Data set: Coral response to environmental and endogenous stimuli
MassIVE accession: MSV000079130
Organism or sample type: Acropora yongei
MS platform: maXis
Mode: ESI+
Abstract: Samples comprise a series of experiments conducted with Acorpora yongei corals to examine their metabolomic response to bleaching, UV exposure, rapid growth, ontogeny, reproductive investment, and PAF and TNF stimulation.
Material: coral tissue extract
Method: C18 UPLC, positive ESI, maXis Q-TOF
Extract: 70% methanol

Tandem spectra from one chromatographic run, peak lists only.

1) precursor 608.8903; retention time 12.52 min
5-25%: 563.160 472.904 413.190 404.913 401.939 362.918 337.941 | 25-60%: 226.950 200.952 | above 60% of base peak: 336.922

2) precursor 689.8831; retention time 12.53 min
5-25%: 687.429 687.116 472.886 451.207 420.910 158.969 | 25-60%: 420.882 352.895 265.961 | above 60% of base peak: 226.949

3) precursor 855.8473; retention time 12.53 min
5-25%: 651.714 498.906 472.899 380.925 305.143 200.952 | 25-60%: 446.900 430.910 362.921 | above 60% of base peak: 226.951

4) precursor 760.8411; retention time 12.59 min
5-25%: 362.932 294.941 | 25-60%: 423.886 420.898 404.914 284.904 227.950 216.923 158.964 | above 60% of base peak: 226.951

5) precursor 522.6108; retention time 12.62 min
25-60%: 322.137 307.236 223.129 216.923 168.155 | above 60% of base peak: 379.249 273.155 163.066 158.967 129.992

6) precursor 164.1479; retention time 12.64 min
5-25%: 149.119 148.111 136.107 121.085 120.080 118.066 107.088 106.062 | above 60% of base peak: 135.104 134.097

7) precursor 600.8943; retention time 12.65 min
5-25%: 564.327 328.881 328.854 294.954 286.898 158.967 150.128 | 25-60%: 430.910 362.925 | above 60% of base peak: 226.951

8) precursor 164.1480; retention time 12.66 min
5-25%: 149.119 148.109 147.106 136.108 121.086 120.080 118.062 106.063 | above 60% of base peak: 135.104 134.095

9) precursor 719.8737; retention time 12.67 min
5-25%: 717.578 430.916 394.893 336.919 243.937 200.950 174.952 158.963 | 25-60%: 378.902 | above 60% of base peak: 226.953

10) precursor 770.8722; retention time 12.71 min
5-25%: 702.856 634.875 623.227 364.924 295.934 294.939 158.962 | 25-60%: 430.911 | above 60% of base peak: 362.924 226.951

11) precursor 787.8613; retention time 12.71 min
5-25%: 530.863 447.904 446.962 420.894 378.917 362.921 200.954 159.002 | 25-60%: 430.909 | above 60% of base peak: 226.952

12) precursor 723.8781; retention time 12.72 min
5-25%: 721.592 437.209 431.932 379.917 366.904 | 25-60%: 472.897 294.938 158.961 135.001 | above 60% of base peak: 226.948

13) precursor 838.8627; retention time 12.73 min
5-25%: 634.868 566.885 499.914 431.916 158.964 | 25-60%: 498.901 294.940 | above 60% of base peak: 430.915 362.926 226.950

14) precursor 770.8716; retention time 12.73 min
5-25%: 566.890 498.900 431.922 364.940 363.933 | 25-60%: 430.913 294.938 158.965 | above 60% of base peak: 362.924 226.951

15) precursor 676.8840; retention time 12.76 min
5-25%: 446.882 404.920 265.962 242.918 158.962 106.947 56.018 | 25-60%: 336.927 226.950 | above 60% of base peak: 200.951

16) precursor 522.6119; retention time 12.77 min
5-25%: 195.096 | 25-60%: 520.406 520.352 388.908 337.923 289.909 265.094 252.965 200.946 | above 60% of base peak: 226.954

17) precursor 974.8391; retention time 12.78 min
5-25%: 702.896 431.918 | 25-60%: 702.858 634.869 566.892 498.899 362.928 226.951 158.962 | above 60% of base peak: 430.911

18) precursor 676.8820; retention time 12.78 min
5-25%: 608.878 474.901 472.896 270.973 265.974 227.948 | 25-60%: 405.923 200.948 | above 60% of base peak: 336.926 226.951

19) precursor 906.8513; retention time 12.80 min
5-25%: 634.856 431.918 363.920 361.878 | 25-60%: 566.889 294.938 | above 60% of base peak: 498.898 430.913 362.926 226.951

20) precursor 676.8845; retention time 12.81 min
5-25%: 430.915 270.974 265.961 169.025 158.959 | 25-60%: 404.907 336.925 242.925 226.951 | above 60% of base peak: 200.952

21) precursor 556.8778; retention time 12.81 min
5-25%: 537.297 425.159 418.158 379.200 129.984 107.968 | 25-60%: 218.921 200.952 | above 60% of base peak: 226.951 216.920

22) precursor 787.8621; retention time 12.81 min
5-25%: 310.923 | 25-60%: 540.896 447.916 446.975 378.914 362.931 243.939 242.926 200.947 | above 60% of base peak: 226.952

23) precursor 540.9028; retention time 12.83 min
5-25%: 538.612 476.343 471.288 311.140 225.079 158.963 132.988 90.975 | 25-60%: 226.953 | above 60% of base peak: 200.952

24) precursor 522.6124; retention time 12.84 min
25-60%: 438.191 421.976 420.865 354.174 339.915 270.974 270.321 216.917 158.962 | above 60% of base peak: 226.953

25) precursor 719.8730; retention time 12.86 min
5-25%: 422.904 420.906 398.920 380.954 | 25-60%: 362.923 294.940 243.942 242.928 200.958 | above 60% of base peak: 226.948

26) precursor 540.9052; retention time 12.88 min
5-25%: 313.074 309.128 271.125 158.980 158.961 135.016 132.983 | 25-60%: 226.952 134.999 | above 60% of base peak: 200.951

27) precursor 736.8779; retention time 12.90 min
5-25%: 566.878 430.912 382.291 294.938 | 25-60%: 634.875 498.901 362.923 336.910 158.965 | above 60% of base peak: 226.948

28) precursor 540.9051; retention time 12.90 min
5-25%: 539.364 539.264 496.405 351.341 248.954 243.954 226.944 197.978 | 25-60%: 158.962 | above 60% of base peak: 200.952

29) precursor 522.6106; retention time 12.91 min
25-60%: 519.443 455.357 320.106 | above 60% of base peak: 520.283 366.890 366.241 249.159 235.131 226.950 205.126

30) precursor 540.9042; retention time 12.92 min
5-25%: 471.340 407.147 336.925 266.937 254.147 226.959 158.961 135.000 133.990 | above 60% of base peak: 200.951

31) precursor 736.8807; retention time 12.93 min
5-25%: 567.876 566.882 446.887 435.297 431.920 294.936 | 25-60%: 498.896 | above 60% of base peak: 430.910 362.928 226.950

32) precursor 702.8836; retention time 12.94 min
below 5%: 363.931 | 5-25%: 430.911 294.937 227.955 158.963 | 25-60%: 362.924 | above 60% of base peak: 226.951

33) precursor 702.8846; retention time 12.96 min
below 5%: 566.897 363.929 | 5-25%: 430.913 294.939 158.964 | 25-60%: 362.925 | above 60% of base peak: 226.951

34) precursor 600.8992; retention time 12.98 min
5-25%: 568.853 566.889 531.886 431.925 430.912 319.181 259.920 | 25-60%: 362.924 158.962 | above 60% of base peak: 226.952

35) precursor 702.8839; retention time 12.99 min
below 5%: 566.889 | 5-25%: 430.915 294.937 158.963 | 25-60%: 362.928 | above 60% of base peak: 226.952

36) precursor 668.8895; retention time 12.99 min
5-25%: 566.891 502.883 431.927 422.031 294.938 158.965 | 25-60%: 462.879 430.916 362.925 | above 60% of base peak: 226.949

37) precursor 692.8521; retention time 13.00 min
5-25%: 430.917 362.941 362.920 336.930 227.953 200.952 158.962 | 25-60%: 352.899 216.919 | above 60% of base peak: 226.950

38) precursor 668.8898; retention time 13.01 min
5-25%: 649.441 634.911 634.863 566.886 431.926 336.936 294.937 | above 60% of base peak: 430.918 362.927 226.951

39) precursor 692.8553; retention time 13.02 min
5-25%: 691.172 472.896 362.929 218.919 | 25-60%: 420.885 404.907 352.896 216.927 | above 60% of base peak: 226.953 158.969

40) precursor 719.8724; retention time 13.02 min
5-25%: 635.890 608.900 265.965 | 25-60%: 446.909 379.915 378.920 362.928 200.953 | above 60% of base peak: 430.911 226.952

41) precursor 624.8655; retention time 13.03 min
5-25%: 623.341 430.907 421.889 | 25-60%: 352.892 336.933 294.946 218.923 158.964 | above 60% of base peak: 226.951 216.927

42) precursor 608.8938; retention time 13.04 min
5-25%: 472.899 430.909 404.913 270.979 268.944 265.962 158.969 | 25-60%: 226.950 | above 60% of base peak: 336.926 200.951

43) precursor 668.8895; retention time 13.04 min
5-25%: 665.954 530.855 498.895 464.865 431.908 294.938 | 25-60%: 430.918 362.927 158.963 | above 60% of base peak: 226.951

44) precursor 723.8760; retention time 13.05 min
5-25%: 721.460 685.433 | 25-60%: 676.870 634.862 540.881 472.899 430.907 362.933 97.120 | above 60% of base peak: 226.951

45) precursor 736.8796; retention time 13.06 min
5-25%: 462.860 227.955 | 25-60%: 702.857 634.870 566.884 498.895 430.913 362.926 158.959 | above 60% of base peak: 226.950

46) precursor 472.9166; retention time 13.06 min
5-25%: 471.346 471.307 294.926 239.966 227.952 174.966 | 25-60%: 261.127 158.964 135.003 | above 60% of base peak: 200.953

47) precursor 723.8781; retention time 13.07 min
5-25%: 540.896 | 25-60%: 634.869 608.879 498.905 472.901 430.912 336.925 158.964 | above 60% of base peak: 362.925 226.953

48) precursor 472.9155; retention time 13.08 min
5-25%: 471.363 337.150 269.139 197.974 174.953 154.058 137.063 107.963 | 25-60%: 135.002 | above 60% of base peak: 200.952

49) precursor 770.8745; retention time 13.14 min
below 5%: 431.918 363.933 | 5-25%: 566.890 498.900 294.941 158.964 | 25-60%: 430.916 | above 60% of base peak: 362.928 226.952

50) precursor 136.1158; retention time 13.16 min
5-25%: 134.096 122.092 118.067 108.077 107.075 106.066 95.064 93.074 | 25-60%: 120.081 | above 60% of base peak: 121.089

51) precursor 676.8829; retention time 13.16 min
5-25%: 430.918 404.912 378.916 317.213 294.941 268.941 226.951 158.967 | 25-60%: 336.932 | above 60% of base peak: 200.953

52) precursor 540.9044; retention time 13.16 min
below 5%: 486.829 380.839 378.928 336.927 242.931 203.032 133.982 | 5-25%: 226.954 158.963 | above 60% of base peak: 200.953

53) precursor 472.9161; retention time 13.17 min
5-25%: 402.880 292.907 258.879 238.908 226.954 179.071 174.956 132.968 | 25-60%: 158.966 | above 60% of base peak: 200.952

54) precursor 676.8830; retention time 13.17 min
5-25%: 404.912 378.907 362.927 360.887 337.932 242.923 158.964 | 25-60%: 226.951 | above 60% of base peak: 336.926 200.952

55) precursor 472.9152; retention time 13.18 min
5-25%: 280.912 242.931 201.957 174.952 168.937 150.128 107.964 | 25-60%: 226.954 | above 60% of base peak: 200.952 158.964

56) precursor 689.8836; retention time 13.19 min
5-25%: 356.910 288.944 | 25-60%: 608.881 540.888 430.917 416.865 280.899 158.964 | above 60% of base peak: 362.924 226.953

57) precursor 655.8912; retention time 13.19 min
5-25%: 546.833 472.897 430.913 | 25-60%: 540.885 404.911 362.927 336.930 200.952 | above 60% of base peak: 226.948 158.965

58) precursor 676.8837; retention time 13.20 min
5-25%: 582.869 404.921 333.884 294.943 288.919 267.972 158.961 | 25-60%: 226.950 | above 60% of base peak: 336.925 200.951

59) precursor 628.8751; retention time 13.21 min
5-25%: 580.843 548.504 424.893 362.946 356.906 291.907 226.953 200.946 158.964 | above 60% of base peak: 288.921

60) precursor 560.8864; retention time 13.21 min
5-25%: 460.817 378.847 356.911 280.888 259.052 158.964 138.822 | 25-60%: 226.952 | above 60% of base peak: 288.921 220.936
